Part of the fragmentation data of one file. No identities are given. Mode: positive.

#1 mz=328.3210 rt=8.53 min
```
104.076:65
328.320:344
328.323:999
```

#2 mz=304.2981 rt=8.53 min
```
304.301:172
304.303:999
304.306:368
304.383:26
```

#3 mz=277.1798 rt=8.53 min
```
95.050:34
105.070:60
115.058:35
115.060:37
131.087:100
131.093:35
133.100:37
133.102:34
159.119:81
160.123:37
177.096:59
179.114:44
183.121:37
235.169:169
235.171:713
235.173:703
236.168:62
236.173:36
236.175:81
236.178:35
277.180:284
277.182:999
```

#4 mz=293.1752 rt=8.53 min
```
109.030:95
111.044:122
111.046:163
125.031:66
135.045:58
153.056:111
153.060:86
181.052:210
181.054:143
195.102:56
209.116:125
209.118:79
209.121:428
209.123:86
237.114:675
237.116:999
238.117:119
238.120:88
238.125:57
293.174:56
293.176:323
293.179:290
```

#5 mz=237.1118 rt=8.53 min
```
95.088:222
105.070:115
117.060:263
118.070:36
120.084:217
122.061:263
122.062:316
129.071:187
130.067:104
131.076:77
131.843:110
132.084:247
141.070:187
145.094:192
146.078:192
146.099:96
158.100:154
162.097:230
168.070:206
175.116:77
182.081:167
182.083:999
```

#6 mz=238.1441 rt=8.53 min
```
95.085:250
106.067:169
107.077:266
118.068:227
122.059:360
122.061:221
130.065:324
130.067:250
131.076:172
132.081:435
135.063:224
143.087:237
145.088:195
146.101:464
160.115:237
164.073:444
164.075:399
182.083:211
182.087:221
183.089:302
238.144:263
238.147:999
```

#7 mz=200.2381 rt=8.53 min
```
116.144:35
116.146:46
116.147:112
116.149:58
117.147:29
200.238:268
200.241:999
```

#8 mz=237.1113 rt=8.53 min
```
109.032:156
111.043:240
129.071:155
135.050:182
139.042:151
153.056:671
153.058:546
181.050:575
181.052:369
181.054:493
191.105:175
191.107:252
191.110:192
191.112:166
195.102:254
195.104:613
209.116:362
209.121:999
209.123:245
219.105:374
237.111:278
237.114:829
```

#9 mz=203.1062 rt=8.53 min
```
103.055:182
115.055:567
115.057:624
121.064:205
128.065:432
129.069:169
130.080:163
131.051:288
132.055:176
141.070:387
141.073:411
145.067:252
153.070:184
155.090:188
159.083:199
161.098:341
161.100:174
169.100:205
170.113:455
185.095:182
185.098:345
203.109:999
```

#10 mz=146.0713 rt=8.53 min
```
102.049:95
103.060:127
104.059:194
115.046:130
115.053:278
115.055:999
115.058:145
116.059:153
116.062:177
116.064:123
117.071:97
117.072:280
118.076:147
126.049:117
127.057:572
128.060:125
131.049:457
131.051:537
131.053:326
131.055:203
146.072:270
146.074:127
```

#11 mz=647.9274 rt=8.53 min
```
102.069:999
103.076:382
103.078:417
109.076:417
124.082:351
127.078:280
129.090:374
133.085:319
133.087:805
133.089:725
133.091:325
177.117:282
231.144:276
270.184:274
293.201:292
328.220:288
393.825:272
406.746:280
422.795:292
424.783:323
454.301:296
639.082:268
```

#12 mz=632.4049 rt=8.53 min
```
101.060:311
102.068:449
102.069:455
129.094:224
131.093:282
133.087:999
133.089:964
177.115:296
177.117:422
191.129:203
191.132:215
221.140:335
254.176:263
301.715:248
308.874:216
318.192:337
321.952:209
381.238:242
401.264:243
412.946:222
415.754:203
425.271:221
```

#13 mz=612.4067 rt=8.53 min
```
101.060:255
102.069:999
103.076:324
103.078:435
124.082:519
129.092:249
133.087:977
133.089:746
177.115:318
178.113:300
272.177:311
279.167:329
281.861:275
303.182:249
315.868:247
326.942:251
356.847:246
369.920:249
372.456:275
395.907:246
428.281:246
438.099:283
```

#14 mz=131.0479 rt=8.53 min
```
103.054:416
103.057:262
104.057:217
104.059:196
115.055:112
131.048:262
131.049:213
131.051:999
```

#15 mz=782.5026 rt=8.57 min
```
124.075:169
124.999:198
125.001:421
125.003:520
133.087:234
133.089:462
133.091:261
169.028:222
169.030:241
177.117:162
402.953:183
428.487:188
765.470:540
765.474:249
765.479:999
765.483:554
765.487:290
766.476:333
766.480:650
766.485:259
766.493:205
782.510:164
```

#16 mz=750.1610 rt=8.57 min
```
102.069:573
103.071:418
103.078:461
113.053:388
131.073:370
133.087:999
133.089:517
133.091:431
160.113:422
177.123:517
182.128:521
233.154:530
322.721:413
337.222:379
380.736:715
381.927:370
383.250:370
396.268:383
424.291:439
439.953:461
586.392:491
696.830:766
```

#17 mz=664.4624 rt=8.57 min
```
109.103:288
133.085:292
133.087:410
133.089:369
135.080:320
147.084:270
147.101:477
147.105:301
149.100:283
150.074:216
219.161:175
474.332:220
547.070:297
587.008:356
597.383:279
647.434:356
647.446:185
664.453:252
664.457:536
664.461:653
664.465:342
664.469:999
```

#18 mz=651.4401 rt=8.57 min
```
101.063:467
102.068:522
103.076:683
109.076:559
133.087:601
133.089:999
211.143:488
304.207:402
306.881:402
340.232:467
362.255:402
375.037:409
377.923:460
383.265:405
449.970:450
456.317:409
477.580:419
496.967:467
520.662:491
644.823:415
645.718:436
647.165:549
```

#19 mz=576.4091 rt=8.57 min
```
121.066:331
133.087:114
133.091:247
135.085:105
135.115:122
135.122:188
149.098:153
163.112:138
167.094:97
167.109:109
177.115:273
297.178:188
303.235:104
447.255:235
447.259:194
559.384:344
559.388:240
559.391:408
576.405:415
576.409:958
576.412:449
576.416:999
```

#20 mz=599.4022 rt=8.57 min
```
102.068:545
102.069:999
117.091:445
117.093:448
118.051:385
125.001:413
177.115:388
202.119:404
281.190:373
304.946:460
307.862:404
310.716:407
314.877:435
316.196:366
321.677:441
331.717:445
353.990:417
365.734:360
374.909:382
380.773:351
383.965:501
589.879:391
```

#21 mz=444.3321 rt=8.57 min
```
106.053:82
121.066:266
121.068:356
133.087:85
177.115:94
209.118:94
227.135:83
288.133:81
315.180:347
315.183:999
315.186:399
315.189:148
316.185:100
316.188:160
427.297:82
427.304:228
427.307:304
427.310:320
427.314:167
427.320:83
444.332:151
444.336:158
```

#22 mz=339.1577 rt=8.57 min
```
106.074:208
106.080:185
115.060:162
129.071:194
133.065:204
145.064:227
145.065:166
145.067:999
178.136:162
178.172:166
209.194:208
229.159:162
237.089:201
237.119:206
279.143:224
293.176:222
293.179:190
293.225:171
309.152:275
323.229:169
339.157:569
339.160:275
```

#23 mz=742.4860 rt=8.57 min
```
101.060:340
102.068:479
115.077:246
117.091:282
129.092:405
133.085:251
133.087:696
135.091:272
138.097:306
177.115:999
178.115:254
253.162:248
353.223:256
383.253:301
438.042:285
463.566:261
518.609:269
593.388:306
663.935:264
669.137:298
717.455:259
740.485:261
```

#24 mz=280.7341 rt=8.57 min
```
97.102:379
103.041:379
110.062:165
113.910:346
126.968:285
133.914:313
165.100:274
191.107:659
220.130:620
220.133:895
220.135:692
220.137:335
221.112:285
221.119:285
221.137:461
238.139:192
238.142:450
238.144:999
239.160:401
239.862:368
239.864:60
259.003:329
```

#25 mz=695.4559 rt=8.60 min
```
102.068:222
102.069:358
103.078:371
103.079:230
124.073:277
124.082:297
129.092:280
133.087:999
133.089:924
177.115:376
183.134:239
296.171:220
334.896:228
358.224:310
377.926:224
411.262:275
430.960:235
450.872:233
661.121:222
690.214:230
691.127:288
693.672:248
```

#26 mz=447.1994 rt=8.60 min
```
122.059:263
122.061:346
365.145:153
365.148:999
365.151:854
365.166:319
367.150:271
383.154:322
383.157:920
383.160:205
383.163:256
383.166:287
384.163:224
384.166:193
401.165:291
401.172:338
406.169:677
406.172:224
406.176:559
407.183:268
425.190:185
442.193:244
```

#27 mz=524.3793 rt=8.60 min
```
101.058:258
101.060:501
101.061:789
101.063:540
101.064:99
102.063:72
105.074:74
125.098:67
173.118:999
173.121:600
173.123:222
174.122:269
211.098:54
245.177:71
245.180:196
334.159:61
388.396:121
423.117:86
443.240:52
485.113:65
508.354:81
508.364:62
```

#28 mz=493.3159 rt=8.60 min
```
213.074:184
243.088:162
287.144:137
383.166:122
384.811:66
399.310:70
420.203:117
435.312:130
451.204:71
493.317:999
493.320:493
```

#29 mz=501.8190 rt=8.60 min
```
98.986:293
105.069:293
105.070:683
105.072:585
115.077:359
125.001:999
125.003:492
261.123:749
283.141:343
284.142:382
305.147:359
305.150:285
342.960:726
365.257:379
402.211:773
402.705:398
402.708:273
413.277:324
429.669:386
448.161:297
493.303:332
501.819:289
```

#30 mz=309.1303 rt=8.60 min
```
99.047:68
111.049:143
112.049:164
130.053:51
132.046:140
143.062:109
159.083:128
184.833:99
186.830:44
189.057:51
211.049:58
217.126:77
218.815:17
223.104:22
228.898:124
231.100:22
248.051:148
248.863:124
248.873:109
250.081:141
309.130:431
309.133:999
```

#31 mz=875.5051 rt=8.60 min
```
101.058:587
101.063:361
102.069:447
115.077:457
115.079:306
121.066:346
125.061:291
129.090:346
133.087:999
133.089:397
149.090:377
195.126:346
220.152:552
417.770:432
463.321:442
519.801:502
680.756:432
765.007:346
776.567:321
873.572:407
875.507:939
875.516:793
```

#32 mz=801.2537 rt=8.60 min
```
101.060:777
102.068:327
102.069:793
102.071:297
133.087:999
133.089:771
159.105:304
316.213:317
366.254:336
603.645:323
682.426:330
717.687:330
722.471:359
743.167:336
744.908:281
770.489:353
770.524:300
774.499:375
785.484:330
788.010:281
797.487:313
799.541:304
```

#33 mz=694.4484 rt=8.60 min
```
102.069:309
109.076:694
124.997:250
125.008:441
133.087:611
227.204:364
242.175:288
293.203:244
332.880:276
350.889:259
353.906:291
499.524:288
563.848:356
614.448:576
615.463:270
620.700:347
677.412:400
677.420:476
677.424:629
677.428:999
678.432:420
678.440:250
```

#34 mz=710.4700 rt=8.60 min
```
101.060:999
101.061:863
102.068:395
103.076:801
109.076:732
109.078:424
115.077:736
133.087:421
133.089:527
177.113:446
278.692:410
304.188:370
353.238:417
374.765:424
382.758:461
412.294:417
416.038:490
430.039:428
437.801:406
478.817:490
538.034:384
692.108:410
```

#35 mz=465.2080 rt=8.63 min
```
126.970:226
162.010:272
190.028:226
365.151:349
366.151:312
383.157:249
383.160:222
406.172:999
406.176:481
406.179:534
407.173:216
407.176:581
407.192:249
424.148:362
424.154:209
424.157:385
424.180:425
424.206:232
425.112:222
425.186:212
426.145:216
430.387:226
```

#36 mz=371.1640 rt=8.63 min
```
109.101:195
123.119:126
129.056:226
131.087:151
155.145:153
165.129:105
193.197:144
277.293:166
301.290:153
319.301:122
327.193:161
327.199:251
327.202:136
328.200:114
329.194:170
329.197:189
330.224:129
337.315:116
354.340:168
371.161:398
371.164:989
371.167:999
```

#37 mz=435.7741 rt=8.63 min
```
98.985:222
98.986:207
105.070:191
105.075:203
117.093:425
124.999:486
125.001:555
125.003:999
125.018:134
129.047:425
133.072:344
169.028:264
169.032:184
283.139:191
303.141:191
304.053:291
313.871:214
338.163:38
```

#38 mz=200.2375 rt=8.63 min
```
116.144:21
116.146:17
117.147:14
117.151:19
200.238:342
200.241:999
```

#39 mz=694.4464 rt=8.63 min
```
102.068:380
124.084:316
124.999:476
125.001:296
130.098:308
147.084:420
148.106:332
279.693:496
364.234:320
418.277:328
469.283:559
474.332:316
559.029:464
614.448:867
614.455:352
670.978:344
677.420:611
677.424:483
677.428:999
678.428:807
678.432:344
678.440:747
```

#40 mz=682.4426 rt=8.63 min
```
101.060:209
102.071:205
103.076:618
123.091:217
133.087:999
133.089:271
133.091:297
177.115:282
182.115:207
230.827:241
248.168:215
263.170:232
310.184:219
316.199:205
346.899:219
368.247:222
370.263:228
387.254:220
419.034:215
445.299:209
543.185:241
678.687:219
```

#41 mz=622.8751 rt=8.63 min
```
105.069:142
105.070:515
105.072:999
106.074:141
106.075:99
124.082:94
131.087:179
265.168:124
317.727:89
320.202:88
371.237:101
372.740:91
512.778:89
521.806:90
570.853:136
570.856:224
571.355:106
571.850:129
571.857:108
573.325:139
618.010:118
618.906:97
```

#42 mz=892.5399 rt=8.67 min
```
105.070:999
106.074:324
109.076:299
113.060:96
117.093:205
121.066:246
131.086:177
133.089:663
147.080:576
149.100:420
179.133:240
225.134:233
635.926:314
875.535:180
880.283:72
892.534:302
892.544:486
892.553:268
```

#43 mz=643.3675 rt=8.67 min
```
177.951:150
317.178:153
329.249:244
335.179:202
341.303:172
349.178:153
349.181:794
349.183:999
349.186:303
349.195:172
350.188:238
350.200:228
351.177:267
367.192:130
367.195:133
367.198:192
371.161:221
372.169:205
579.368:199
587.272:234
609.315:182
623.391:231
```

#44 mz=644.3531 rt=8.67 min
```
120.960:272
136.923:245
312.219:574
312.222:383
312.224:464
313.225:356
313.228:452
314.216:461
314.219:350
314.221:999
315.197:362
332.249:308
333.151:218
349.178:452
349.181:502
349.183:329
349.189:254
350.185:209
350.188:419
350.392:257
351.183:209
367.186:260
```

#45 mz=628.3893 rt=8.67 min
```
120.956:31
120.958:175
120.960:80
120.961:49
259.130:33
317.175:500
317.178:999
317.181:357
318.178:37
318.181:252
318.183:71
318.186:112
319.176:34
319.179:47
319.182:36
334.205:27
```

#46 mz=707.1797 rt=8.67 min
```
95.073:350
102.069:444
131.075:260
133.087:999
133.089:470
280.190:303
316.714:435
323.212:273
370.756:376
381.930:376
407.269:290
432.885:406
432.947:487
438.294:534
485.987:290
530.673:401
535.679:307
549.268:346
565.293:299
657.939:324
664.102:290
702.708:350
```

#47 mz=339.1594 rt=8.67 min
```
109.101:113
129.069:61
138.133:27
142.938:64
142.940:281
142.942:144
144.938:97
296.334:95
339.157:473
339.160:546
339.163:999
```

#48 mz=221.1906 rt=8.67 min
```
95.053:69
95.084:60
96.059:47
98.069:64
99.081:54
105.070:43
105.072:47
106.080:48
111.083:50
125.096:403
125.098:999
125.100:555
126.099:40
126.102:80
126.104:42
139.111:80
139.113:174
151.115:45
175.114:47
221.189:144
221.191:403
221.194:544
```

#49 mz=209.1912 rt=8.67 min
```
97.065:355
97.066:75
97.070:85
105.070:75
105.072:100
107.089:111
109.063:129
109.067:187
109.071:101
109.101:98
110.076:104
111.084:98
112.086:57
120.089:78
123.081:72
125.098:144
139.111:72
139.115:281
140.118:109
140.120:117
209.192:778
209.194:999
```

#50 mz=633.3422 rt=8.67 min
```
113.062:116
120.956:80
120.958:369
122.953:84
142.938:119
177.951:101
195.966:113
317.178:550
318.183:287
319.174:78
339.157:361
339.160:999
339.163:296
339.166:239
340.154:85
340.159:245
340.162:137
340.165:108
483.288:87
499.994:80
547.196:84
552.090:81
```

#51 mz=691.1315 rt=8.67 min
```
131.091:752
132.046:336
133.087:522
133.089:488
133.091:999
133.094:515
147.103:360
160.111:347
177.115:512
292.711:367
334.237:347
379.245:566
386.235:336
417.764:402
435.275:398
439.025:367
580.045:381
580.643:474
642.406:367
686.412:357
689.442:642
689.446:426
```

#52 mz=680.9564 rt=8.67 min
```
102.071:247
103.075:314
133.087:999
133.089:610
147.103:282
225.815:302
233.142:244
286.692:241
302.696:226
304.210:389
321.187:276
349.243:299
366.923:250
398.265:375
399.259:511
404.772:337
461.042:343
484.828:270
578.376:232
620.054:232
648.323:253
679.120:267
```

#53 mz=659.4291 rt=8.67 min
```
102.069:466
102.071:433
103.076:498
103.078:365
109.078:528
124.084:470
131.073:380
133.087:868
133.089:999
227.127:289
293.198:322
334.904:493
353.906:388
369.914:372
372.002:330
435.978:297
455.956:297
455.976:317
476.720:332
561.011:294
652.430:360
657.619:337
```

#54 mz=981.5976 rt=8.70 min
```
105.070:999
106.074:87
106.077:63
117.091:67
121.066:58
122.069:31
131.071:86
131.087:134
133.089:558
134.092:79
147.080:37
163.078:49
175.097:62
177.117:88
189.092:31
198.235:30
981.605:133
```

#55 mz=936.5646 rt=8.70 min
```
105.070:702
105.072:665
105.074:182
106.075:191
110.037:95
117.094:97
121.066:110
121.068:119
133.085:129
133.087:373
133.089:180
133.091:238
147.082:209
147.084:113
147.086:95
175.116:90
177.115:151
936.555:196
936.559:186
936.564:456
936.569:999
936.574:574
```

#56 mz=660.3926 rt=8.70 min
```
120.956:95
269.156:67
313.219:56
314.230:34
317.175:139
317.184:128
318.178:53
318.186:71
346.231:28
349.186:999
350.185:278
350.762:25
351.177:67
351.185:79
351.194:95
367.198:164
368.202:49
563.420:57
```

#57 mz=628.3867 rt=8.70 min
```
120.956:205
120.958:176
122.963:100
317.172:298
317.175:228
317.178:999
317.181:881
318.183:566
319.168:96
319.188:52
335.200:72
576.511:74
```

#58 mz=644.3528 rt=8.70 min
```
126.138:174
130.163:196
136.924:999
153.951:272
154.935:638
172.944:156
190.952:166
197.224:216
333.137:238
333.143:424
351.156:539
353.146:172
369.151:202
415.097:168
431.105:488
431.111:436
432.109:198
448.138:336
547.373:416
565.384:234
644.350:665
644.358:673
```

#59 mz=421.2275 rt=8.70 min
```
119.087:287
125.061:183
136.923:762
136.924:372
136.926:255
140.920:261
144.911:192
154.923:252
154.933:180
181.050:202
198.084:290
278.128:287
297.173:192
317.119:205
333.143:923
333.146:473
333.148:227
334.150:186
334.159:180
340.142:199
351.150:526
421.233:999
```

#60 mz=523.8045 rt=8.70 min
```
98.034:44
103.055:43
105.069:160
105.070:698
105.072:999
106.072:41
106.074:114
121.068:30
129.072:33
130.076:33
133.089:88
172.944:30
177.115:35
197.098:32
269.154:42
274.050:35
300.169:43
341.712:45
412.233:42
461.795:35
463.771:33
464.257:36
```

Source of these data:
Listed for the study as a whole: Penicillium atramentosum, Vibrio cholerae O1 biovar El Tor
Acquired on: timsTOF fleX
Preparation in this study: LC-TIMS-MS/MS and MALDI-TIMS-qTOF imaging on a timsTOF fleX; samples at 1 mg/mL in methanol.
Study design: Raw timsTOF fleX data were converted to open formats (mzML, imzML) with the TIMSCONVERT workflow to preserve ion mobility data. Samples include extracts from Penicillium atramentosum and Vibrio cholerae, alongside a methanol solvent control.
Method: timsTOF fleX
Title: TIMSCONVERT Raw Data LC-TIMS-MS/MS MALDI-TIMS-qTOF-DD MAALDI-TIMS-qTOF-IMS
Keywords: timsconvert, penicillium, vibrio cholerae
Repository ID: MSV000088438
